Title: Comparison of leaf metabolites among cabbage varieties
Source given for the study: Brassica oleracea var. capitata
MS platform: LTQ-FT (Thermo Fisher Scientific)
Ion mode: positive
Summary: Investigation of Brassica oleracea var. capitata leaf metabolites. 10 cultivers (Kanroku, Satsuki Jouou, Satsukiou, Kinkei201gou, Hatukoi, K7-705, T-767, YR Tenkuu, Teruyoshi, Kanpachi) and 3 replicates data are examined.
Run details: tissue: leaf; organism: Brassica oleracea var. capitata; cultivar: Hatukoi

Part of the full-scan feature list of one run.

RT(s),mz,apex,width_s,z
1796,266.232,4.9e4,23,-
1796,224.185,1.9e4,22,-
1798,379.034,1.7e4,240,-
1798,540.927,8.8e3,25,-
1798,811.440,8.4e3,47,-
1801,223.507,1.1e4,38,-
1803,235.183,5.9e4,17,-
1803,198.185,1.3e4,27,-
1803,540.939,1.3e4,27,-
1803,711.495,1.2e4,42,-
1805,249.206,2.1e4,29,-
1807,641.270,1.5e4,107,-
1809,382.029,2.7e4,20,-
1811,1118.764,1.1e4,25,-
1811,843.453,7.6e3,38,-
1814,266.232,4.5e4,70,-
1814,198.185,1.2e4,49,-
1816,540.593,1.1e4,31,-
1820,541.281,3.6e4,44,-
1820,241.074,1.3e4,20,-
1820,608.266,1.1e4,31,-
1820,469.338,8.2e3,20,-
1822,469.347,1.2e4,57,-
1824,540.603,1.4e4,27,-
1826,382.029,2.3e4,29,-
1826,376.021,7.7e3,13,-
1829,811.877,7.9e3,46,-
1831,380.036,1.7e4,19,-
1831,1104.704,1.1e4,118,-
1831,834.909,1.1e4,9,-
1833,381.035,3.7e4,15,-
1834,711.496,9.3e3,21,-
1836,308.000,1.4e4,12,-
1836,207.159,9.3e3,18,-
1840,811.903,1.2e4,17,-
1843,1141.658,1.0e4,9,-
1845,610.296,1.4e4,20,-
1845,818.898,8.1e3,20,-
1847,378.039,5.1e4,104,-
1847,224.185,1.9e4,9,-
1847,546.278,8.8e3,16,-
1847,377.046,8.5e3,21,-
1849,612.289,9.2e3,38,-
1856,610.274,1.9e4,30,-
1856,199.029,1.0e4,71,-
1858,382.029,2.4e4,23,-
1858,198.185,1.4e4,33,-
1860,381.035,2.9e4,10,-
1862,244.191,2.5e4,8,-
1862,309.997,1.5e4,20,-
1862,1118.763,9.3e3,50,-
1864,608.267,1.2e4,58,-
1866,249.206,2.1e4,48,-
1869,224.185,1.5e4,28,-
1869,241.074,1.4e4,38,-
1869,710.483,9.1e3,19,-
1871,223.502,9.8e3,49,-
1873,382.030,2.3e4,10,-
1873,142.097,1.2e4,45,-
1875,377.032,1.6e4,331,-
1877,812.420,1.4e4,17,-
1882,309.997,1.6e4,15,-
1882,695.464,9.2e3,42,-
1886,380.037,1.6e4,14,-
1886,540.927,7.7e3,113,-
1888,315.093,1.4e4,38,-
1888,811.902,1.3e4,35,-
1892,1133.741,1.4e4,74,-
1892,1123.719,1.1e4,41,-
1892,142.097,8.4e3,23,-
1892,378.016,8.2e3,67,-
1894,469.353,6.3e4,142,-
1894,239.211,8.3e3,27,-
1896,381.035,3.2e4,38,-
1896,235.184,1.8e4,6,-
1898,710.483,1.0e4,25,-
1898,376.020,8.8e3,42,-
1900,551.351,2.7e4,35,-
1900,382.029,2.3e4,14,-
1900,540.939,8.4e3,10,-
1902,378.039,5.2e4,73,-
1902,541.281,2.5e4,68,-
1902,308.000,1.9e4,67,-
1902,545.943,1.2e4,12,-
1904,626.278,1.0e4,29,-
1905,266.232,4.9e4,72,-
1907,381.035,2.9e4,10,1
1907,540.604,1.4e4,10,-
1907,728.522,1.1e4,29,-
1907,142.097,9.9e3,10,-
1909,610.274,2.2e4,54,-
1909,834.405,8.9e3,17,-
1911,1124.603,1.2e4,55,-
1911,1126.687,9.9e3,23,-
1913,382.029,2.7e4,13,-
1915,376.042,4.9e4,77,-
1915,381.035,3.3e4,18,-
1917,308.000,1.6e4,21,-
1917,241.074,1.1e4,47,-
1919,382.029,2.4e4,14,-
1919,224.185,1.7e4,20,-
1919,833.474,8.8e3,18,-
1919,640.286,8.7e3,31,-
1921,223.499,9.4e3,35,-
1923,1141.657,1.5e4,23,-
1923,540.604,1.4e4,10,-
1923,379.043,1.1e4,27,-
1923,609.234,8.4e3,121,-
1923,811.878,8.0e3,31,-
1925,315.092,1.1e4,20,-
1925,142.097,1.1e4,89,-
1925,709.448,7.9e3,18,-
1927,541.615,8.7e3,25,-
1929,836.537,9.3e3,8,-
1931,608.267,1.2e4,25,-
1931,811.900,7.7e3,12,-
1933,1495.807,1.5e4,193,-
1933,545.943,1.1e4,18,-
1933,579.270,1.0e4,12,-
1933,726.376,7.9e3,20,-
1935,810.938,1.4e4,172,-
1935,267.236,8.6e3,6,-
1938,376.021,8.2e3,80,-
1940,811.919,4.0e4,318,-
1940,1147.757,1.1e4,10,-
1940,834.408,9.5e3,25,-
1942,611.287,5.0e4,1213,-
1942,236.186,1.4e4,13,-
1942,1101.736,1.1e4,68,-
1944,540.927,8.8e3,85,-
1946,686.483,1.1e4,93,-
1946,198.185,1.1e4,12,-
1948,382.029,2.5e4,27,-
1948,223.500,1.2e4,41,-
1948,819.414,1.0e4,18,-
1950,199.029,7.6e3,27,-
1952,266.232,4.5e4,16,-
1952,224.185,1.5e4,19,-
1952,811.440,8.3e3,50,-
1954,308.000,1.7e4,18,-
1954,712.499,1.3e4,27,-
1954,833.471,9.1e3,25,-
1956,235.176,6.3e4,8,-
1956,545.943,1.1e4,14,-
1956,1104.705,1.1e4,52,-
1958,1146.752,1.4e4,123,-
1958,818.396,1.1e4,23,-
1962,811.901,1.1e4,16,-
1962,611.263,7.7e3,72,-
1964,380.037,1.8e4,10,-
1964,609.235,9.9e3,62,-
1967,852.562,1.0e4,12,-
1969,376.043,4.6e4,23,-
1969,382.029,2.5e4,27,-
1969,551.351,2.3e4,39,-
1969,493.117,1.8e4,45,-
1969,708.468,1.4e4,58,-
1969,241.074,8.1e3,19,-
1969,657.265,7.8e3,16,-
1975,610.210,1.7e4,33,-
1975,695.464,1.2e4,62,-
1975,835.518,1.0e4,43,-
1975,626.278,8.2e3,39,-
1977,1126.687,1.5e4,31,-
1977,573.488,1.0e4,37,-
1979,834.408,8.6e3,25,-
1981,380.039,2.0e4,23,-
1981,308.000,1.7e4,45,-
1981,833.500,8.9e3,50,-
1981,833.472,8.1e3,19,-
1981,811.876,7.6e3,64,-
1983,224.185,1.6e4,29,-
1985,315.093,1.6e4,50,-
1987,1123.750,7.6e3,17,-
1989,381.035,3.7e4,23,-
1989,309.997,1.9e4,12,-
1989,249.206,1.7e4,23,-
1991,378.017,7.7e3,35,-
1993,834.907,1.2e4,17,-
1995,469.339,1.2e4,122,-
1995,1119.768,9.6e3,43,-
1997,470.357,3.7e4,124,-
1997,315.092,9.9e3,14,-
1999,241.074,1.1e4,62,-
1999,540.603,8.2e3,10,-
2000,198.185,1.0e4,37,-
2002,726.377,1.1e4,49,-
2002,703.510,1.1e4,25,-
2002,811.902,8.6e3,27,-
2004,316.284,2.7e4,10,-
2004,379.043,8.2e3,17,-
2006,843.454,1.7e4,43,-
2006,612.289,1.2e4,95,-
2008,381.035,2.9e4,12,-
2008,610.274,2.0e4,17,-
2008,309.997,1.8e4,37,-
2008,315.093,1.5e4,31,-
2008,1124.600,1.0e4,113,-
2008,833.500,1.0e4,29,-
2008,818.397,8.5e3,17,-
